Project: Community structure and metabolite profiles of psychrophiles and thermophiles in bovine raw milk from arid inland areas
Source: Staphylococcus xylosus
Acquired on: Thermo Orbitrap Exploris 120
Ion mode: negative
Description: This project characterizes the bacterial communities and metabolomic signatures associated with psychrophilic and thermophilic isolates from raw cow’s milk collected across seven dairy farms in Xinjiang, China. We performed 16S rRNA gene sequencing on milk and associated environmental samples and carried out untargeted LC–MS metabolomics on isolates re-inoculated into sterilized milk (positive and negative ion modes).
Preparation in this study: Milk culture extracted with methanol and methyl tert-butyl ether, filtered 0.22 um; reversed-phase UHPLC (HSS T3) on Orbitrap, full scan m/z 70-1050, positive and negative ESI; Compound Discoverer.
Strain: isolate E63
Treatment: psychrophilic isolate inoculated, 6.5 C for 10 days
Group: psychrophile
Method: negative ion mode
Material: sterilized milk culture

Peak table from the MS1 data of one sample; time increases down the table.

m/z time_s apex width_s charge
587.2409 315 3.8e4 3 1
211.0405 315 2.2e4 2 -
427.0332 315 1.9e4 6 -
514.2896 315 1.7e4 2 -
454.0528 315 1.4e4 3 -
135.0316 315 1.3e4 6 -
673.3714 315 6.8e4 3 1
579.0945 315 4.3e4 2 1
635.4184 315 3.7e4 15 -
307.1591 315 3.1e4 2 -
206.0213 315 2.8e4 2 -
497.2991 315 2.2e4 3 -
421.1465 315 2.0e4 2 -
569.2304 315 1.9e4 3 -
377.0735 315 1.6e4 2 -
450.1363 315 1.4e4 3 -
253.0937 315 1.3e4 8 -
174.0326 316 1.8e5 3 1
175.0405 316 6.3e4 3 -
635.1272 316 5.9e4 2 -
222.0929 316 5.5e4 9 -
963.4102 316 3.1e4 3 1
698.1235 316 2.1e4 2 -
173.0248 316 2.1e4 3 -
340.9588 316 1.7e4 33 -
625.3895 316 1.5e4 14 -
735.0531 316 2.7e4 2 1
535.0034 316 1.8e4 6 -
295.0619 316 1.6e4 2 -
441.1931 316 1.5e4 7 -
166.0513 316 7.6e4 4 -
533.0893 316 4.4e4 3 1
324.1647 316 2.9e4 2 -
483.0684 316 1.6e4 18 -
146.9662 316 1.6e4 19 -
170.0180 316 1.5e4 24 -
690.2825 316 1.4e4 1 -
716.5244 316 1.3e4 4 -
124.9884 316 1.3e4 4 -
357.1015 317 3.2e4 2 -
377.2592 317 2.8e4 4 -
229.1814 317 2.5e4 2 -
501.3233 317 2.2e4 3 -
243.1970 317 2.2e4 6 -
572.3465 317 1.7e4 3 -
394.0175 317 1.6e4 3 -
786.1802 317 1.3e4 2 -
257.1765 317 3.3e4 3 -
198.0048 317 1.7e4 32 -
459.2180 317 2.7e4 2 -
483.0481 317 1.7e4 7 -
929.6074 317 1.6e4 4 -
332.9169 317 1.3e4 3 -
785.1771 318 4.8e4 3 -
215.0518 318 4.5e4 3 -
573.0611 318 3.0e4 3 -
345.0775 318 2.5e4 2 -
512.9616 318 1.5e4 2 -
540.3323 318 1.3e4 11 -
468.0735 318 6.9e4 3 1
382.0362 318 2.0e4 2 -
130.0513 318 1.5e4 2 -
350.8611 318 1.4e4 2 -
737.1603 318 7.7e4 2 1
153.0197 318 4.1e4 98 -
837.0847 318 1.9e4 3 -
315.0584 318 3.2e4 3 -
351.0347 319 8.1e4 3 1
297.0478 319 1.6e5 3 1
617.1109 319 2.5e4 2 -
378.0539 319 2.3e4 2 -
183.1031 319 1.3e4 4 -
395.1061 320 3.2e4 2 -
907.1731 320 2.9e4 3 -
461.0086 320 2.4e4 7 -
675.4009 320 1.9e4 2 -
778.5620 320 1.6e4 7 -
552.1823 320 1.5e4 8 -
745.2659 320 1.2e5 2 1
558.3484 320 7.5e4 2 -
333.1359 320 6.3e4 2 -
727.2548 320 5.3e4 2 1
214.8598 320 4.5e4 8 -
397.0784 320 3.5e4 2 -
553.2865 320 3.2e4 1 -
419.0515 320 3.1e4 16 -
522.2506 320 2.9e4 2 -
235.1217 320 2.9e4 1 -
355.1882 320 2.9e4 3 -
251.1145 320 2.7e4 1 -
165.8377 320 2.5e4 9 -
292.8373 320 2.4e4 6 -
699.2931 320 2.1e4 2 -
194.8559 320 2.1e4 2 -
299.0447 320 2.1e4 3 -
277.1451 320 1.8e4 2 -
195.9143 320 1.7e4 7 -
146.9234 320 1.5e4 4 -
328.1692 320 1.0e5 3 1
565.0791 320 8.6e4 2 1
405.0665 320 4.9e4 2 -
553.2014 320 4.5e4 2 -
647.1427 320 4.2e4 1 -
223.0404 320 3.9e4 3 -
703.2178 320 3.9e4 2 1
356.0198 320 3.7e4 13 -
685.2080 320 3.7e4 2 1
349.1920 320 3.3e4 1 -
561.0992 320 3.1e4 1 -
237.9170 320 3.0e4 22 -
200.8593 320 2.3e4 10 -
410.1283 320 2.2e4 1 -
115.0040 320 2.2e4 16 -
597.4241 320 2.1e4 1 -
387.9699 320 2.0e4 5 -
411.3851 320 1.7e4 5 -
399.2759 320 1.5e4 2 -
683.0089 320 1.4e4 2 -
277.1815 320 1.4e5 4 1
129.0561 320 1.3e5 14 -
459.0095 320 8.5e4 34 -
350.1259 320 4.9e4 2 -
323.1074 320 4.6e4 2 -
294.9828 320 3.5e4 2 -
213.0561 320 2.2e4 1 -
395.0447 320 1.8e4 13 -
119.0353 320 1.6e4 4 -
287.2235 320 1.3e4 4 -
275.0418 321 8.0e4 2 -
319.0489 321 5.2e4 3 1
219.1234 321 4.5e4 1 -
382.1770 321 2.2e4 32 -
179.9894 321 2.2e4 10 -
802.5630 321 2.1e4 4 -
239.0778 321 1.8e4 8 -
276.0500 321 1.7e4 3 -
197.0221 321 1.7e4 3 -
195.0456 321 5.9e4 3 -
187.0517 321 5.2e4 2 -
637.4195 321 4.9e4 2 -
175.1163 321 3.5e4 2 -
587.3249 321 3.3e4 4 -
477.1622 321 2.6e4 2 -
459.0456 321 2.3e4 46 -
370.1613 321 2.0e4 9 -
354.0268 321 1.9e4 3 -
215.0333 321 1.7e4 8 -
198.9547 321 1.7e4 2 -
860.6379 321 1.6e4 2 -
169.0146 321 1.6e5 78 -
166.0513 321 8.7e4 3 -
217.8544 321 8.5e4 51 -
256.0944 321 4.2e4 32 -
397.0262 321 4.0e4 3 -
405.2318 321 2.0e4 12 -
497.0291 321 1.7e4 23 -
215.8773 321 1.6e4 22 -
492.3633 321 1.5e4 4 -
631.1501 321 1.3e4 4 -
473.0389 322 7.7e4 21 1
355.1587 322 2.8e4 11 -
538.9865 322 1.9e4 15 -
299.0993 322 1.9e4 8 -
197.9034 322 1.8e4 8 -
483.0691 322 1.6e4 2 -
594.9651 322 7.0e4 2 -
257.0396 322 4.0e4 2 -
327.2911 322 2.4e4 11 -
230.9866 322 2.3e4 3 -
640.0029 322 1.8e4 3 -
309.9936 322 1.6e4 3 -
225.0560 322 6.1e4 3 -
536.9877 322 5.6e4 32 -
479.0191 322 2.4e4 27 -
442.2403 322 2.2e4 1 -
211.0987 322 1.6e4 3 -
141.0197 322 1.5e4 2 -
647.4669 322 1.5e4 3 -
118.9272 322 7.9e4 5 -
213.8802 322 5.4e4 24 -
125.0247 322 2.9e4 8 -
291.1980 322 2.9e4 6 -
466.0575 322 1.9e4 8 -
152.0357 322 1.5e4 5 -
271.1205 322 1.5e4 18 -
523.2046 322 1.4e4 2 -
849.1895 323 5.5e4 3 1
475.0363 323 4.6e4 16 -
299.0445 323 1.5e4 2 -
537.9889 323 2.5e4 26 -
971.1849 323 2.3e4 4 -
762.1358 323 1.8e4 2 -
518.9767 323 1.4e4 3 -
425.0734 323 1.4e4 3 -
193.0874 323 1.2e5 4 -
315.8946 323 7.3e4 56 -
699.1402 323 5.8e4 3 1
533.0062 323 3.1e4 18 -
635.1265 323 2.9e4 4 -
258.9996 323 2.6e4 26 -
276.9322 323 2.4e4 12 -
441.1928 323 2.4e4 9 -
901.0971 323 2.2e4 2 -
278.2213 323 2.0e4 10 -
138.9710 323 1.9e4 12 -
275.0534 323 1.7e4 2 -
735.0825 323 1.6e4 2 -
469.2585 323 1.3e4 2 -
801.1721 324 9.1e4 3 1
118.9271 324 8.3e4 1 -
460.0107 324 3.4e4 32 -
799.0651 324 2.9e4 3 -
174.8875 324 1.8e4 21 -
146.9663 324 1.6e4 5 -
363.0654 324 2.6e4 3 -
591.0609 324 2.1e4 2 -
166.9989 324 1.8e4 8 -
182.9938 324 1.8e4 7 -
213.0259 324 1.5e4 2 -
267.1972 324 1.4e4 3 -
142.9293 324 1.4e4 2 -
269.0284 324 5.3e4 52 -
411.1489 324 5.2e4 3 -
533.1385 324 5.1e4 22 -
238.8923 324 2.4e4 30 -
314.8964 324 2.0e4 47 -
164.9277 324 1.5e4 6 -
283.1921 324 1.4e4 2 -
383.0717 324 1.1e5 3 1
538.9870 324 2.3e4 2 -
687.3869 324 1.9e4 5 -
231.0047 324 1.8e4 3 -
213.9642 324 1.7e4 7 -
327.2186 324 1.7e4 2 -
198.9889 324 1.5e4 4 -
394.0180 324 1.5e4 2 -
324.0222 324 1.4e4 4 -
347.1999 325 3.7e4 3 -
478.0213 325 3.3e4 34 -
335.2236 325 2.6e4 10 -
527.1141 325 2.0e4 10 -
153.8689 325 1.7e4 6 -
260.0722 325 1.5e4 2 -
440.2430 325 7.1e4 3 1
719.6175 325 2.1e4 5 -
288.0449 325 1.9e4 6 -
284.2237 325 1.6e4 2 -
715.5125 325 1.3e4 2 -
522.2024 325 5.4e4 2 1
467.2621 325 3.7e4 3 -
450.2716 325 3.0e4 6 -
227.0290 325 2.4e4 2 -
238.0837 325 2.4e4 13 -
930.6109 325 2.0e4 4 -
555.1794 325 1.9e4 4 -
277.1453 325 1.6e4 4 -
489.0630 326 6.0e4 2 -
904.5070 326 4.7e4 3 1
553.2682 326 4.4e4 2 -
256.8468 326 3.9e4 20 -
307.1920 326 2.2e4 4 -
213.0561 326 2.2e4 4 -
112.0520 326 2.1e4 33 -
197.0221 326 1.7e4 7 -
562.0255 326 1.5e4 2 -
162.0493 326 1.5e4 9 -
332.9169 326 1.4e4 2 -
918.5242 326 1.2e5 3 1
507.2623 326 7.2e4 3 1
683.0094 326 2.1e4 3 -
737.1596 326 1.9e4 3 -
194.8561 326 1.9e4 8 -
466.0572 326 1.7e4 2 -
179.9892 326 1.6e4 3 -
503.3390 326 1.5e4 1 -
554.1801 326 3.6e4 27 -
286.9870 326 2.4e4 22 -
659.0119 326 2.0e4 4 -
196.8858 326 1.6e4 32 -
481.2580 327 3.4e4 3 -
114.0564 327 1.8e4 10 -
384.3574 327 1.4e4 4 -
406.9782 327 1.4e4 3 -
244.9979 327 1.4e4 5 -
854.5929 327 1.4e4 3 -
321.0775 327 2.4e4 1 -
292.8372 327 2.0e4 3 -
485.3282 327 1.9e4 3 -
199.1345 327 1.8e4 3 -
215.8772 327 1.6e4 4 -
138.8903 327 1.4e4 4 -
312.0955 327 1.3e4 3 -
477.0204 327 8.1e4 39 -
330.9197 327 2.9e4 15 -
271.1205 327 2.5e4 3 -
355.2244 327 1.8e4 11 -
183.9891 327 1.7e4 19 -
114.0199 327 1.6e4 2 -
163.8407 327 2.2e4 17 -
587.3279 327 1.7e4 4 -
623.0425 327 1.6e4 6 -
457.2493 327 1.4e4 2 -
154.9990 327 1.3e4 3 -
333.0775 328 7.2e4 3 -
932.5404 328 5.5e4 3 1
913.2025 328 5.0e4 2 1
255.1971 328 3.6e4 8 -
489.2142 328 3.5e4 3 -
331.2498 328 2.7e4 4 -
534.1395 328 2.1e4 17 -
429.1984 328 1.9e4 8 -
635.1260 328 1.9e4 1 -
356.1721 328 1.6e4 9 -
329.2704 328 1.5e4 3 -
317.8907 328 7.2e4 52 -
209.0612 328 4.8e4 3 -
379.1193 328 4.7e4 2 -
502.2813 328 2.9e4 3 -
929.6075 328 2.4e4 10 -
196.8536 328 1.9e4 13 -
778.5622 328 1.9e4 1 -
685.4698 328 1.7e4 6 -
151.0403 328 1.6e4 4 -
442.1152 328 1.6e4 1 -
640.0034 328 1.6e4 2 -
150.9982 328 1.4e4 3 -
224.0276 328 1.8e5 2 1
225.0257 328 1.3e5 3 -
285.0658 328 7.9e4 2 -
940.5492 328 5.7e4 3 1
965.1084 328 2.3e4 2 -
242.1767 328 1.7e4 4 -
340.9587 328 1.7e4 11 -
271.0618 329 7.5e4 2 -
118.9272 329 6.9e4 4 -
469.2583 329 4.4e4 3 -
257.2127 329 2.4e4 17 -
144.9161 329 1.6e4 9 -
489.3805 329 1.6e4 5 -
865.1842 329 1.1e5 2 1
389.1892 329 6.1e4 2 1
127.8976 329 2.6e4 25 -
860.6373 329 2.3e4 7 -
183.0051 329 2.3e4 13 -
288.0450 329 2.2e4 5 -
995.4911 329 2.0e4 2 -
173.0823 329 1.8e4 5 -
146.9229 329 1.5e4 3 -
283.2559 329 1.3e4 2 -
273.9724 329 5.3e4 58 -
200.8593 329 2.7e4 11 -
137.9870 329 2.2e4 13 -
278.2212 329 2.1e4 5 -
173.9579 329 2.0e4 2 -
659.0120 329 1.7e4 2 -
497.0519 329 1.6e4 3 -
183.1031 329 1.3e4 6 -
874.6687 329 1.9e4 4 -
397.3691 329 1.9e4 10 -
185.0095 329 1.6e4 3 -
214.8331 329 1.4e4 6 -
182.9890 330 1.8e4 13 -
683.2986 330 1.7e4 3 -
407.2476 330 1.6e4 2 -
175.0502 330 1.6e4 5 -
270.2161 330 1.5e4 6 -
101.9341 330 1.2e5 17 -
601.3393 330 6.8e4 4 1
763.1522 330 4.9e4 2 -
628.3574 330 2.5e4 3 -
466.0576 330 1.9e4 5 -
211.0986 330 1.8e4 3 -
162.9141 330 1.3e4 1 -
549.0840 330 7.9e4 2 1
243.1970 330 5.6e4 4 -
487.3438 330 4.5e4 2 1
285.0772 330 3.1e4 2 -
533.3498 330 2.8e4 1 -
270.9769 330 2.7e4 20 -
863.0781 330 2.2e4 2 -
382.9885 330 2.1e4 20 -
193.0509 330 1.9e4 2 -
298.2476 330 1.7e4 4 -
292.8372 330 1.6e4 1 -
283.0618 331 3.6e4 2 -
300.9997 331 3.2e4 58 -
605.0323 331 3.2e4 19 -
284.2683 331 2.2e4 21 -
142.9293 331 2.2e4 5 -
198.0049 331 1.7e4 3 -
716.3111 331 1.7e4 2 -
323.1693 331 1.7e4 11 -
503.0784 331 1.6e4 1 -
375.1818 331 1.4e4 2 -
396.0618 331 1.4e5 24 -
485.1346 331 2.1e4 1 -
291.1976 331 2.0e4 2 -
778.5620 331 1.6e4 3 -
381.2249 331 1.5e4 2 -
411.0945 331 1.2e5 3 1
